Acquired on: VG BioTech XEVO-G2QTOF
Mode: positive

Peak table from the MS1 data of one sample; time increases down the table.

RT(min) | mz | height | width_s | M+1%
5.85 | 465.189 | 1.6e2 | 8 | -
5.85 | 641.187 | 1.3e2 | 8 | -
5.87 | 591.155 | 3.8e2 | 11 | -
5.87 | 497.237 | 3.6e2 | 8 | -
5.87 | 651.181 | 2.8e2 | 10 | -
5.87 | 1218.301 | 2.7e2 | 10 | 50
5.87 | 528.228 | 1.6e2 | 10 | -
5.87 | 235.173 | 1.1e2 | 13 | -
5.92 | 745.153 | 2.1e2 | 6 | -
5.92 | 277.218 | 2.0e2 | 9 | -
5.92 | 449.119 | 1.3e2 | 9 | -
5.93 | 749.136 | 3.1e2 | 11 | -
5.93 | 567.213 | 3.0e2 | 3 | -
5.93 | 169.086 | 2.4e2 | 6 | -
5.93 | 745.134 | 2.3e2 | 12 | -
5.93 | 158.957 | 1.9e2 | 10 | -
5.93 | 661.404 | 1.4e2 | 8 | -
5.93 | 625.374 | 1.2e2 | 5 | -
5.95 | 909.449 | 2.3e2 | 4 | -
5.96 | 749.122 | 1.9e2 | 7 | -
5.97 | 600.281 | 1.6e2 | 4 | -
5.97 | 239.165 | 1.2e2 | 2 | -
5.98 | 203.178 | 2.3e2 | 3 | -
5.98 | 891.453 | 1.4e2 | 5 | -
5.98 | 149.928 | 1.2e2 | 5 | -
5.98 | 537.218 | 3.0e2 | 3 | -
5.99 | 512.188 | 1.8e2 | 4 | -
5.99 | 171.991 | 1.1e2 | 2 | -
6.00 | 663.266 | 2.3e2 | 4 | 55
6.00 | 565.221 | 2.0e2 | 5 | -
6.00 | 600.303 | 2.8e2 | 6 | -
6.00 | 141.984 | 1.2e2 | 4 | -
6.01 | 484.199 | 3.8e2 | 3 | -
6.01 | 293.213 | 1.9e2 | 4 | -
6.04 | 565.164 | 2.5e2 | 4 | -
6.04 | 566.141 | 1.6e2 | 4 | -
6.04 | 171.136 | 1.2e2 | 7 | -
6.04 | 526.206 | 1.1e2 | 5 | -
6.04 | 567.158 | 1.1e2 | 4 | -
6.05 | 186.953 | 1.4e2 | 3 | -
6.05 | 645.396 | 1.3e2 | 2 | -
6.05 | 188.955 | 1.5e2 | 6 | -
6.05 | 90.504 | 1.5e2 | 6 | -
6.05 | 484.215 | 1.3e2 | 2 | -
6.06 | 193.123 | 1.7e2 | 3 | -
6.06 | 545.236 | 2.3e2 | 4 | -
6.06 | 624.201 | 1.5e2 | 1 | -
6.06 | 398.340 | 1.3e2 | 4 | -
6.06 | 611.170 | 1.8e2 | 3 | -
6.07 | 171.992 | 1.9e2 | 1 | -
6.07 | 133.098 | 1.5e2 | 1 | -
6.07 | 171.148 | 1.4e2 | 6 | -
6.07 | 389.188 | 1.2e2 | 1 | -
6.08 | 211.128 | 1.6e2 | 2 | -
6.08 | 623.212 | 3.8e2 | 2 | -
6.08 | 128.950 | 2.6e2 | 3 | -
6.08 | 190.959 | 1.2e2 | 1 | -
6.08 | 456.291 | 1.4e2 | 2 | -
6.08 | 295.230 | 1.4e2 | 2 | -
6.08 | 579.229 | 1.2e2 | 3 | -
6.09 | 90.509 | 1.1e2 | 5 | -
6.09 | 389.197 | 1.1e2 | 1 | -
6.09 | 169.973 | 2.6e2 | 2 | -
6.09 | 628.260 | 1.2e2 | 2 | -
6.10 | 135.117 | 1.2e2 | 2 | -
6.10 | 110.018 | 2.7e2 | 1 | -
6.10 | 623.231 | 2.3e2 | 1 | -
6.10 | 513.221 | 1.9e2 | 2 | -
6.10 | 623.176 | 3.1e2 | 2 | -
6.10 | 389.188 | 2.7e2 | 1 | -
6.10 | 171.141 | 2.5e2 | 2 | -
6.10 | 484.201 | 1.6e2 | 3 | -
6.10 | 184.990 | 1.5e2 | 1 | -
6.10 | 1082.451 | 1.5e2 | 1 | -
6.10 | 153.124 | 1.2e2 | 1 | -
6.10 | 303.186 | 1.2e2 | 3 | -
6.10 | 195.134 | 1.1e2 | 2 | -
6.10 | 199.990 | 1.2e2 | 1 | -
6.11 | 130.967 | 2.8e2 | 1 | -
6.11 | 169.125 | 1.7e2 | 1 | -
6.11 | 483.218 | 3.5e2 | 1 | -
6.11 | 624.202 | 3.0e2 | 2 | 41
6.11 | 223.986 | 1.8e2 | 1 | -
6.11 | 130.049 | 1.3e2 | 1 | -
6.11 | 622.196 | 2.8e2 | 1 | -
6.11 | 634.310 | 2.3e2 | 1 | -
6.11 | 153.127 | 1.9e2 | 2 | -
6.12 | 110.020 | 3.7e2 | 4 | -
6.12 | 509.188 | 1.8e2 | 2 | -
6.12 | 539.199 | 1.6e2 | 1 | -
6.12 | 609.199 | 1.2e2 | 2 | -
6.12 | 483.244 | 3.9e2 | 2 | -
6.12 | 158.001 | 1.8e2 | 2 | -
6.13 | 186.956 | 2.6e2 | 2 | -
6.13 | 213.147 | 2.5e2 | 3 | -
6.13 | 624.177 | 1.3e2 | 2 | -
6.13 | 483.222 | 2.9e2 | 1 | -
6.13 | 229.118 | 2.3e2 | 2 | -
6.13 | 497.237 | 1.4e2 | 2 | -
6.13 | 123.117 | 1.1e2 | 2 | -
6.14 | 139.988 | 1.7e2 | 2 | -
6.15 | 484.209 | 1.5e2 | 3 | -
6.15 | 295.224 | 1.1e2 | 3 | -
6.15 | 497.203 | 2.8e2 | 1 | -
6.15 | 169.122 | 2.0e2 | 3 | -
6.15 | 115.112 | 1.7e2 | 1 | -
6.15 | 133.099 | 1.2e2 | 2 | -
6.15 | 515.222 | 3.3e2 | 4 | -
6.15 | 147.930 | 2.7e2 | 1 | -
6.15 | 610.173 | 2.1e2 | 2 | -
6.16 | 191.164 | 3.2e2 | 3 | -
6.16 | 229.121 | 2.0e2 | 2 | -
6.16 | 182.960 | 1.5e2 | 1 | -
6.16 | 449.108 | 1.6e2 | 5 | -
6.16 | 634.290 | 1.6e2 | 3 | -
6.17 | 130.964 | 3.2e2 | 7 | -
6.17 | 553.194 | 2.7e2 | 2 | -
6.17 | 186.953 | 1.2e2 | 3 | -
6.17 | 560.274 | 2.4e2 | 1 | -
6.17 | 169.120 | 2.0e2 | 2 | -
6.17 | 94.045 | 1.6e2 | 1 | -
6.17 | 459.315 | 1.4e2 | 3 | -
6.17 | 113.014 | 1.4e2 | 2 | -
6.17 | 1082.596 | 1.4e2 | 2 | -
6.17 | 293.214 | 1.3e2 | 1 | -
6.17 | 516.240 | 1.1e2 | 2 | -
6.17 | 467.238 | 2.6e2 | 3 | -
6.17 | 623.187 | 2.5e2 | 2 | -
6.17 | 401.350 | 2.3e2 | 2 | -
6.17 | 171.990 | 1.6e2 | 4 | -
6.18 | 171.144 | 2.0e2 | 1 | -
6.18 | 169.979 | 1.8e2 | 2 | -
6.18 | 110.022 | 2.4e2 | 1 | -
6.18 | 111.520 | 1.7e2 | 5 | -
6.18 | 515.211 | 1.3e2 | 3 | -
6.18 | 616.288 | 1.7e2 | 4 | -
6.19 | 142.121 | 3.4e2 | 3 | -
6.19 | 634.309 | 2.5e2 | 3 | -
6.19 | 497.228 | 2.0e2 | 2 | -
6.19 | 610.159 | 1.3e2 | 1 | -
6.19 | 190.957 | 1.2e2 | 4 | -
6.19 | 171.147 | 1.9e2 | 4 | -
6.19 | 623.206 | 1.5e2 | 5 | -
6.19 | 500.269 | 1.5e2 | 3 | -
6.22 | 110.019 | 3.9e2 | 3 | -
6.22 | 90.505 | 2.7e2 | 4 | -
6.22 | 541.206 | 2.5e2 | 5 | -
6.22 | 441.302 | 2.1e2 | 3 | -
6.22 | 184.981 | 1.7e2 | 4 | -
6.22 | 537.260 | 1.4e2 | 4 | -
6.22 | 197.153 | 1.3e2 | 3 | -
6.22 | 169.977 | 2.4e2 | 4 | -
6.22 | 541.195 | 2.2e2 | 3 | 32
6.22 | 295.224 | 1.7e2 | 4 | -
6.22 | 441.295 | 1.6e2 | 4 | -
6.22 | 128.947 | 1.2e2 | 6 | -
6.22 | 355.101 | 1.2e2 | 3 | -
6.22 | 153.125 | 2.6e2 | 3 | -
6.22 | 171.996 | 1.1e2 | 2 | -
6.23 | 639.179 | 2.7e2 | 3 | -
6.24 | 142.124 | 2.0e2 | 1 | -
6.24 | 153.127 | 2.3e2 | 5 | -
6.24 | 188.957 | 2.2e2 | 4 | -
6.24 | 128.950 | 2.1e2 | 1 | -
6.24 | 541.213 | 1.8e2 | 2 | -
6.24 | 102.035 | 1.6e2 | 1 | -
6.24 | 130.052 | 1.2e2 | 2 | -
6.24 | 186.955 | 2.2e2 | 4 | -
6.25 | 186.981 | 1.3e2 | 2 | -
6.27 | 142.120 | 2.6e2 | 3 | -
6.27 | 481.233 | 1.4e2 | 2 | -
6.27 | 171.142 | 1.3e2 | 2 | -
6.27 | 139.986 | 1.7e2 | 2 | -
6.27 | 128.948 | 1.3e2 | 3 | -
6.27 | 163.033 | 1.1e2 | 3 | -
6.28 | 197.155 | 2.0e2 | 1 | -
6.28 | 169.124 | 2.6e2 | 1 | -
6.28 | 712.180 | 2.0e2 | 2 | -
6.28 | 453.269 | 1.9e2 | 1 | -
6.28 | 676.222 | 1.8e2 | 3 | -
6.28 | 102.035 | 1.7e2 | 2 | -
6.28 | 830.401 | 1.1e2 | 5 | -
6.28 | 184.989 | 2.2e2 | 1 | -
6.28 | 171.149 | 1.5e2 | 3 | -
6.29 | 128.952 | 2.1e2 | 1 | -
6.29 | 130.971 | 1.1e2 | 2 | -
6.29 | 1082.757 | 1.1e2 | 3 | -
6.30 | 745.316 | 1.5e2 | 1 | -
6.30 | 724.395 | 1.7e2 | 3 | -
6.30 | 424.297 | 1.6e2 | 3 | -
6.30 | 153.130 | 1.8e2 | 2 | -
6.30 | 441.295 | 1.5e2 | 2 | -
6.30 | 171.993 | 1.1e2 | 5 | -
6.31 | 689.351 | 1.4e2 | 3 | -
6.31 | 223.989 | 1.3e2 | 5 | -
6.31 | 745.333 | 1.3e2 | 3 | -
6.32 | 423.288 | 3.8e2 | 3 | -
6.32 | 609.171 | 1.7e2 | 1 | -
6.32 | 549.175 | 1.3e2 | 4 | -
6.32 | 149.929 | 1.1e2 | 4 | -
6.32 | 573.248 | 2.7e2 | 2 | -
6.32 | 545.213 | 2.5e2 | 3 | -
6.32 | 241.180 | 1.2e2 | 2 | -
6.33 | 169.977 | 2.1e2 | 3 | -
6.34 | 121.101 | 2.1e2 | 2 | -
6.34 | 130.964 | 1.4e2 | 5 | -
6.34 | 277.214 | 1.1e2 | 3 | -
6.34 | 355.106 | 1.2e2 | 4 | -
6.35 | 110.020 | 3.4e2 | 9 | -
6.35 | 523.200 | 2.5e2 | 3 | -
6.35 | 139.988 | 1.7e2 | 2 | -
6.35 | 609.158 | 1.3e2 | 5 | -
6.36 | 566.152 | 2.1e2 | 2 | 45
6.39 | 537.200 | 3.0e2 | 4 | -
6.39 | 546.307 | 2.0e2 | 3 | -
6.39 | 173.118 | 1.9e2 | 2 | -
6.39 | 158.004 | 1.8e2 | 3 | -
6.39 | 199.989 | 1.4e2 | 6 | -
6.39 | 186.953 | 1.3e2 | 4 | -
6.39 | 149.932 | 1.2e2 | 3 | -
6.39 | 153.126 | 3.1e2 | 6 | -
6.39 | 529.188 | 2.6e2 | 3 | -
6.39 | 128.952 | 2.2e2 | 4 | -
6.39 | 367.189 | 2.1e2 | 3 | -
6.39 | 155.105 | 3.7e2 | 3 | -
6.39 | 91.505 | 1.3e2 | 5 | -
6.39 | 154.990 | 1.3e2 | 4 | -
6.40 | 529.200 | 3.2e2 | 5 | 48
6.40 | 295.231 | 1.9e2 | 3 | -
6.40 | 546.234 | 1.6e2 | 3 | -
6.40 | 111.522 | 2.6e2 | 3 | -
6.40 | 130.967 | 2.3e2 | 3 | -
6.40 | 109.099 | 1.8e2 | 1 | -
6.40 | 135.118 | 1.5e2 | 3 | -
6.40 | 94.045 | 1.5e2 | 2 | -
6.41 | 529.211 | 3.6e2 | 3 | -
6.41 | 499.230 | 1.8e2 | 3 | -
6.41 | 90.507 | 1.7e2 | 1 | -
6.41 | 516.281 | 1.6e2 | 2 | -
6.41 | 527.185 | 1.3e2 | 4 | -
6.41 | 516.245 | 3.8e2 | 2 | -
6.41 | 481.227 | 3.1e2 | 2 | -
6.41 | 128.948 | 2.4e2 | 5 | -
6.42 | 147.932 | 2.0e2 | 3 | -
6.42 | 139.987 | 1.8e2 | 4 | -
6.42 | 142.126 | 1.6e2 | 1 | -
6.42 | 223.170 | 1.4e2 | 4 | -
6.42 | 565.212 | 3.5e2 | 4 | -
6.42 | 594.257 | 1.6e2 | 3 | -
6.42 | 195.995 | 1.5e2 | 3 | -
6.42 | 185.154 | 1.4e2 | 1 | -
6.42 | 449.106 | 1.3e2 | 6 | -
6.43 | 89.506 | 1.4e2 | 2 | -
6.43 | 156.991 | 1.4e2 | 5 | -
6.43 | 654.264 | 1.4e2 | 2 | -
6.43 | 742.376 | 1.2e2 | 1 | -
6.43 | 90.503 | 2.1e2 | 1 | -
6.43 | 675.239 | 1.7e2 | 2 | -
6.43 | 182.961 | 1.4e2 | 1 | -
6.43 | 616.290 | 1.4e2 | 1 | -
6.43 | 186.979 | 1.2e2 | 2 | -
6.44 | 672.273 | 2.4e2 | 3 | -
6.44 | 171.146 | 1.5e2 | 4 | -
6.44 | 186.984 | 1.4e2 | 8 | -
6.44 | 295.229 | 2.4e2 | 2 | -
6.44 | 553.184 | 2.0e2 | 2 | -
6.44 | 102.033 | 1.5e2 | 13 | -
6.44 | 139.113 | 1.2e2 | 3 | -
6.44 | 184.985 | 2.7e2 | 4 | -
6.44 | 169.977 | 2.5e2 | 4 | -
6.44 | 223.988 | 1.4e2 | 3 | -
6.45 | 560.283 | 2.4e2 | 3 | -
6.45 | 553.235 | 2.2e2 | 1 | -
6.45 | 147.928 | 1.4e2 | 2 | -
6.45 | 111.517 | 1.2e2 | 3 | -
6.45 | 511.189 | 1.1e2 | 2 | -
6.46 | 182.983 | 1.6e2 | 4 | -
6.46 | 223.168 | 1.2e2 | 3 | -
6.47 | 239.164 | 1.4e2 | 2 | -
6.47 | 407.303 | 3.3e2 | 2 | -
6.47 | 591.231 | 2.2e2 | 2 | -
6.47 | 157.124 | 1.1e2 | 2 | -
6.47 | 365.158 | 1.1e2 | 2 | -
6.48 | 535.239 | 3.0e2 | 4 | -
6.48 | 127.039 | 1.3e2 | 2 | -
6.49 | 553.252 | 2.7e2 | 2 | 49
6.49 | 591.201 | 1.8e2 | 1 | -
6.49 | 691.383 | 3.3e2 | 4 | -
6.49 | 444.325 | 1.7e2 | 3 | -
6.50 | 691.342 | 1.8e2 | 2 | -
6.50 | 246.155 | 1.4e2 | 2 | -
6.50 | 710.358 | 1.4e2 | 2 | -
6.51 | 163.039 | 3.1e2 | 1 | -
6.51 | 94.045 | 1.3e2 | 5 | -
6.51 | 186.955 | 2.1e2 | 6 | -
6.51 | 199.172 | 1.9e2 | 3 | -
6.51 | 130.966 | 1.8e2 | 9 | -
6.51 | 408.298 | 1.4e2 | 3 | -
6.51 | 461.329 | 1.2e2 | 3 | -
6.51 | 197.152 | 1.9e2 | 5 | -
6.52 | 112.519 | 1.5e2 | 4 | -
6.52 | 156.992 | 1.3e2 | 1 | -
6.52 | 90.506 | 2.2e2 | 3 | -
6.52 | 184.989 | 1.9e2 | 2 | -
6.52 | 110.021 | 2.4e2 | 5 | -
6.52 | 188.956 | 1.2e2 | 3 | -
6.52 | 159.962 | 1.1e2 | 3 | -
6.53 | 225.182 | 1.2e2 | 1 | -
6.53 | 157.121 | 1.1e2 | 6 | -
6.54 | 153.126 | 2.8e2 | 5 | -
6.54 | 525.266 | 2.5e2 | 4 | -
6.54 | 111.521 | 1.8e2 | 8 | -
6.54 | 148.059 | 1.2e2 | 5 | -
6.54 | 110.018 | 3.0e2 | 4 | -
6.54 | 171.137 | 2.1e2 | 8 | -
6.54 | 113.016 | 1.5e2 | 4 | -
6.56 | 142.122 | 3.4e2 | 6 | -
6.56 | 149.928 | 1.9e2 | 3 | -
6.56 | 609.159 | 1.7e2 | 3 | -
6.56 | 139.984 | 1.4e2 | 3 | -
6.56 | 91.503 | 1.2e2 | 3 | -
6.56 | 158.005 | 1.2e2 | 4 | -
6.57 | 186.959 | 1.3e2 | 4 | -
6.58 | 163.042 | 2.1e2 | 5 | -
6.58 | 142.125 | 1.7e2 | 4 | -
6.58 | 130.005 | 1.2e2 | 4 | -
6.59 | 295.225 | 1.9e2 | 7 | -
6.61 | 102.033 | 1.7e2 | 3 | -
6.61 | 326.588 | 1.4e2 | 4 | -
6.62 | 1037.380 | 2.2e2 | 4 | -
6.62 | 324.084 | 1.6e2 | 3 | -
6.63 | 324.098 | 3.3e2 | 5 | 30
6.63 | 538.172 | 2.9e2 | 3 | -
6.63 | 1037.405 | 2.3e2 | 3 | -
6.63 | 304.572 | 2.2e2 | 5 | -
6.63 | 326.080 | 1.9e2 | 5 | -
6.63 | 334.585 | 1.5e2 | 5 | -
6.63 | 190.960 | 1.2e2 | 3 | -
6.64 | 475.174 | 4.0e2 | 4 | -
6.64 | 544.216 | 2.8e2 | 3 | -
6.64 | 557.252 | 1.9e2 | 5 | -
6.64 | 569.229 | 1.2e2 | 3 | -
6.64 | 253.176 | 1.1e2 | 6 | -
6.65 | 449.187 | 3.4e2 | 6 | -
6.65 | 332.083 | 2.3e2 | 5 | -
6.67 | 535.244 | 3.8e2 | 5 | 44
6.67 | 523.210 | 1.6e2 | 6 | -
6.67 | 491.167 | 1.4e2 | 5 | -
6.67 | 293.219 | 1.2e2 | 3 | -
6.67 | 345.241 | 1.6e2 | 3 | -
6.70 | 111.521 | 2.1e2 | 6 | -
6.70 | 185.150 | 1.1e2 | 6 | -
6.71 | 158.004 | 1.8e2 | 6 | -
6.72 | 496.202 | 1.2e2 | 3 | -
6.73 | 186.982 | 1.8e2 | 1 | -
6.73 | 130.049 | 1.6e2 | 1 | -
6.73 | 251.139 | 1.5e2 | 5 | -
6.73 | 154.993 | 1.4e2 | 5 | -
6.73 | 449.106 | 2.2e2 | 3 | -
6.73 | 169.974 | 1.4e2 | 3 | -
6.73 | 149.131 | 1.3e2 | 2 | -
6.73 | 128.946 | 1.3e2 | 1 | -
6.73 | 528.218 | 1.2e2 | 2 | -
6.74 | 186.953 | 1.8e2 | 2 | -
6.75 | 579.176 | 1.7e2 | 5 | -
6.75 | 149.930 | 1.4e2 | 7 | -
6.75 | 188.955 | 1.3e2 | 1 | -
6.75 | 90.507 | 1.8e2 | 8 | -
6.75 | 130.051 | 1.2e2 | 2 | -
6.75 | 182.960 | 1.2e2 | 2 | -
6.75 | 579.184 | 2.3e2 | 4 | -
6.75 | 186.958 | 1.4e2 | 2 | -
6.76 | 156.991 | 2.1e2 | 2 | -
6.76 | 153.123 | 1.2e2 | 3 | -
6.77 | 140.996 | 1.1e2 | 3 | -
6.77 | 558.249 | 2.8e2 | 4 | -
6.77 | 565.150 | 1.2e2 | 2 | -
6.77 | 197.155 | 1.2e2 | 4 | -
6.77 | 586.277 | 1.1e2 | 4 | -
6.77 | 586.293 | 2.1e2 | 2 | -
6.79 | 111.517 | 1.6e2 | 2 | -
6.79 | 481.225 | 1.5e2 | 1 | -
6.79 | 163.039 | 2.9e2 | 3 | -
6.80 | 90.501 | 1.6e2 | 2 | -
6.80 | 190.956 | 1.3e2 | 4 | -
6.80 | 139.985 | 2.3e2 | 4 | -
6.80 | 102.036 | 1.4e2 | 1 | -
6.80 | 167.145 | 1.3e2 | 3 | -
6.80 | 182.962 | 1.3e2 | 2 | -
6.81 | 171.135 | 1.8e2 | 3 | -
6.81 | 509.193 | 3.3e2 | 2 | -
6.81 | 111.521 | 2.7e2 | 2 | -
6.81 | 183.138 | 1.8e2 | 2 | -
6.81 | 102.033 | 1.7e2 | 8 | -
6.81 | 493.194 | 1.2e2 | 3 | -
6.81 | 449.108 | 1.2e2 | 2 | -
6.81 | 186.961 | 1.6e2 | 3 | -
6.81 | 149.930 | 1.2e2 | 3 | -
6.81 | 154.989 | 1.1e2 | 2 | -
6.82 | 199.169 | 1.6e2 | 4 | -
